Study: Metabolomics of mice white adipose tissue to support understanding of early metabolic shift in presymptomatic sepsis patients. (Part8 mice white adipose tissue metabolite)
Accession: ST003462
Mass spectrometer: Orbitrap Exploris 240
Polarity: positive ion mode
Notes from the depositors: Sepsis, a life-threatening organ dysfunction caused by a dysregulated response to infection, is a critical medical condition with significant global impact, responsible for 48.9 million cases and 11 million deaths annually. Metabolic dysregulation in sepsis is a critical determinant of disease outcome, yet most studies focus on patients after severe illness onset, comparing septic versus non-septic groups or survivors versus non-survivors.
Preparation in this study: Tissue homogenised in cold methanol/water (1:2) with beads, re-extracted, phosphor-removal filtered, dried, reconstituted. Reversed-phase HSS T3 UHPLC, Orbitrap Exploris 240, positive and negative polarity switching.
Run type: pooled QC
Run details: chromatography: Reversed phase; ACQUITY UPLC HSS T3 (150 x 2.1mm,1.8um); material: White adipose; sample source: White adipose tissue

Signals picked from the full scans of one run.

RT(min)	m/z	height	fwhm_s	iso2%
6.52	243.170	4.7e5	3	-
6.52	414.249	3.2e5	4	-
6.52	287.137	3.2e5	3	-
6.52	401.287	2.5e5	3	-
6.52	166.086	1.6e5	3	-
6.52	658.017	1.5e5	5	-
6.52	665.289	1.1e5	3	-
6.52	625.586	9.7e4	4	-
6.52	823.442	8.0e4	3	-
6.53	174.149	6.4e5	3	-
6.53	297.127	3.4e5	3	-
6.53	334.177	2.5e5	4	-
6.53	297.191	2.0e5	3	-
6.53	314.217	1.6e5	3	-
6.53	636.358	1.6e5	4	-
6.53	160.133	1.2e5	3	-
6.53	99.044	1.2e5	7	-
6.53	506.317	1.2e5	3	-
6.53	409.242	9.1e4	3	-
6.53	409.726	8.1e4	3	-
6.53	625.837	7.5e4	3	-
6.54	702.373	5.3e5	3	-
6.54	791.397	4.3e5	3	-
6.54	791.648	3.7e5	3	-
6.54	195.088	2.6e5	3	-
6.54	791.147	2.3e5	3	-
6.54	601.288	1.9e5	3	-
6.54	418.265	1.9e5	3	-
6.54	408.213	1.6e5	2	-
6.54	787.914	1.5e5	3	-
6.54	217.107	1.2e5	4	-
6.54	633.321	1.2e5	3	-
6.54	682.379	1.0e5	3	-
6.54	154.123	1.0e5	3	-
6.54	682.631	9.9e4	3	-
6.54	360.213	9.7e4	3	-
6.55	503.325	5.6e5	3	33
6.55	252.166	5.6e5	3	-
6.55	670.592	3.8e5	3	-
6.55	372.202	3.5e5	3	-
6.55	893.453	2.2e5	3	-
6.55	670.342	2.2e5	3	-
6.55	390.921	2.1e5	3	-
6.55	253.164	1.9e5	3	-
6.55	671.093	1.5e5	3	-
6.55	213.073	1.4e5	3	-
6.55	345.213	1.4e5	3	-
6.55	197.081	1.0e5	3	-
6.55	107.085	7.5e4	14	-
6.57	631.203	5.0e5	3	-
6.57	478.272	4.6e5	3	-
6.57	631.036	3.9e5	3	-
6.57	757.242	2.8e5	3	-
6.57	631.537	2.7e5	3	-
6.57	757.042	2.7e5	3	-
6.57	630.869	2.0e5	3	-
6.57	757.443	1.9e5	3	-
6.57	416.232	1.9e5	2	-
6.57	541.175	1.6e5	3	-
6.57	756.841	1.2e5	3	-
6.57	757.643	1.1e5	3	-
6.57	541.032	1.1e5	3	-
6.57	946.300	7.9e4	3	-
6.58	251.139	5.2e5	3	-
6.58	231.170	4.7e5	3	-
6.58	332.218	3.3e5	3	-
6.58	260.160	1.4e5	4	-
6.58	415.253	1.4e5	6	-
6.58	519.801	1.4e5	4	-
6.58	111.092	1.3e5	65	-
6.58	90.977	7.8e4	18	-
6.58	201.123	7.3e4	7	-
6.59	329.150	5.8e5	3	-
6.59	243.170	4.3e5	3	-
6.59	399.260	7.7e4	3	-
6.60	511.793	5.1e5	3	-
6.60	302.207	3.2e5	3	-
6.60	86.096	2.8e5	4	-
6.60	267.168	2.6e5	3	-
6.60	314.217	1.9e5	3	-
6.60	772.437	1.9e5	3	-
6.60	372.223	1.8e5	3	-
6.60	417.235	1.6e5	3	-
6.60	690.373	1.4e5	3	-
6.60	772.324	1.1e5	3	-
6.60	772.549	1.1e5	3	-
6.60	97.065	1.0e5	17	-
6.60	141.102	7.7e4	84	-
6.61	331.989	8.8e5	4	-
6.61	490.286	5.8e5	3	-
6.61	336.192	4.8e5	3	-
6.61	274.176	4.3e5	3	-
6.61	373.281	3.7e5	3	-
6.61	497.480	3.2e5	3	-
6.61	358.174	2.9e5	3	-
6.61	581.334	2.7e5	3	-
6.61	433.748	2.6e5	3	-
6.61	225.160	2.3e5	4	-
6.61	848.766	2.1e5	3	-
6.61	393.213	1.5e5	3	-
6.61	549.783	1.3e5	3	-
6.61	781.996	1.2e5	3	-
6.61	636.825	1.1e5	5	-
6.61	547.281	1.0e5	3	-
6.61	871.497	9.7e4	3	-
6.61	772.772	8.8e4	3	-
6.61	155.107	7.6e4	24	-
6.62	187.096	4.3e5	3	-
6.62	518.801	4.1e5	3	-
6.62	171.102	2.9e5	7	-
6.62	233.149	2.2e5	4	-
6.62	209.078	1.8e5	3	-
6.62	153.091	1.3e5	3	-
6.62	151.075	1.3e5	4	-
6.62	123.080	1.2e5	3	-
6.62	716.897	1.1e5	3	-
6.62	99.080	8.8e4	4	-
6.62	130.963	8.8e4	109	-
6.63	194.081	3.8e5	3	-
6.63	568.345	2.2e5	3	-
6.63	462.291	1.3e5	2	-
6.63	111.080	1.1e5	3	-
6.65	328.223	6.5e5	2	-
6.65	373.245	5.0e5	5	-
6.65	635.351	3.1e5	3	-
6.65	187.126	2.0e5	353	-
6.65	164.984	1.6e5	21	-
6.67	534.313	8.9e5	3	-
6.67	584.638	8.9e5	3	-
6.67	850.717	8.5e5	3	-
6.67	181.059	7.6e5	3	-
6.67	828.708	5.9e5	4	-
6.67	316.223	3.3e5	6	-
6.67	143.107	3.3e5	15	-
6.68	680.976	4.7e5	4	-
6.68	850.967	4.2e5	3	-
6.68	603.334	2.2e5	5	-
6.68	116.986	1.7e5	28	-
6.69	203.086	8.0e5	3	-
6.69	872.781	6.7e5	3	-
6.69	663.371	4.2e5	4	-
6.69	480.282	3.9e5	3	-
6.69	483.647	3.8e5	5	-
6.69	416.249	2.9e5	2	-
6.69	724.967	2.8e5	5	-
6.69	314.850	1.9e5	8	-
6.69	304.175	1.9e5	11	-
6.69	116.107	1.4e5	6	-
6.70	777.079	5.9e5	2	-
6.70	906.960	5.0e5	2	-
6.70	267.180	3.7e5	7	-
6.70	654.587	2.7e5	3	-
6.70	199.126	1.3e5	8	-
6.71	412.210	8.6e5	3	-
6.71	490.794	1.7e5	3	-
6.72	275.113	7.8e5	6	-
6.72	247.165	3.5e5	3	-
6.72	393.755	3.2e5	4	-
6.72	534.636	3.1e5	3	-
6.72	185.117	3.0e5	6	-
6.72	73.065	2.6e5	6	-
6.73	240.181	7.3e5	3	-
6.73	186.149	7.2e5	3	-
6.73	713.423	6.4e5	3	-
6.73	315.105	5.0e5	6	-
6.73	648.862	4.7e5	3	-
6.73	578.339	4.1e5	3	-
6.73	223.154	3.4e5	7	-
6.73	407.265	2.9e5	3	-
6.73	524.829	1.7e5	3	-
6.73	129.091	1.4e5	3	-
6.73	227.022	1.3e5	4	-
6.73	117.055	1.1e5	6	-
6.74	206.154	4.7e5	3	-
6.74	310.150	3.3e5	5	-
6.74	209.115	2.2e5	3	-
6.74	99.044	7.5e4	9	-
6.75	340.260	6.2e5	3	-
6.75	251.139	5.9e5	3	-
6.75	123.117	3.4e5	3	-
6.75	518.291	2.9e5	3	-
6.75	460.276	2.3e5	3	-
6.75	169.122	1.5e5	3	-
6.75	132.102	1.4e5	9	-
6.75	243.170	1.3e5	4	-
6.75	151.112	1.3e5	7	-
6.75	308.900	9.8e4	10	-
6.75	271.115	9.3e4	3	-
6.75	322.915	8.9e4	10	-
6.77	606.314	4.2e5	3	-
6.77	293.123	2.1e5	4	-
6.77	187.096	1.7e5	3	-
6.77	87.080	1.0e5	11	-
6.77	109.065	7.7e4	7	-
6.78	782.954	6.0e5	3	-
6.78	233.102	4.4e5	5	-
6.78	782.811	4.1e5	3	-
6.78	733.129	4.0e5	2	-
6.78	913.279	3.8e5	3	-
6.78	783.241	3.6e5	3	-
